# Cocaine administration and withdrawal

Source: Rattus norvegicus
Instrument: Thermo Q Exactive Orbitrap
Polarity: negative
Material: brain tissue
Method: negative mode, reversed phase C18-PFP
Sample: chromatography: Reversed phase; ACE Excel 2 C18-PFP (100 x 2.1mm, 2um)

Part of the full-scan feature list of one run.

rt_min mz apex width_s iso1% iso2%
3.72 745.2 1.0e4 2 38 -
3.72 682.5 8.9e3 5 - -
3.72 896.1 5.5e3 4 - -
3.73 777.5 3.2e4 2 - -
3.73 705.2 9.5e3 2 - -
3.75 257.2 3.2e4 2 16 -
3.75 905.4 8.3e3 4 - -
3.75 283.2 7.9e3 2 - -
3.75 644.7 5.4e3 4 - -
3.76 755.3 2.5e4 2 22 -
3.77 751.6 2.7e4 2 - -
3.77 601.0 1.8e4 4 - -
3.77 956.8 7.1e3 3 - -
3.77 802.0 1.9e4 4 25 5
3.77 241.1 1.8e4 2 16 -
3.77 487.4 5.9e3 3 40 -
3.78 802.3 3.3e4 2 14 -
3.78 641.8 1.8e4 4 - -
3.79 328.3 6.1e3 3 - -
3.79 821.5 5.5e3 5 - -
3.80 973.7 2.0e4 3 64 25
3.80 664.5 8.8e3 2 - -
3.81 780.0 3.0e4 2 - -
3.81 969.3 7.8e3 4 - -
3.81 330.2 5.5e3 3 - -
3.82 820.0 2.4e4 1 - -
3.82 994.3 6.1e3 2 - -
3.83 657.4 9.4e3 1 - -
3.84 532.4 2.1e4 3 16 -
3.85 987.7 1.5e4 3 - -
3.85 281.2 1.5e4 3 - -
3.85 698.2 1.2e4 2 - -
3.86 601.4 1.1e4 2 30 -
3.86 998.5 9.6e3 3 - -
3.86 494.3 6.7e3 2 32 -
3.86 249.1 6.2e3 3 - -
3.87 364.2 1.8e4 2 33 -
3.87 999.6 1.2e4 3 - -
3.87 708.3 9.0e3 4 - -
3.87 860.4 8.2e3 2 31 -
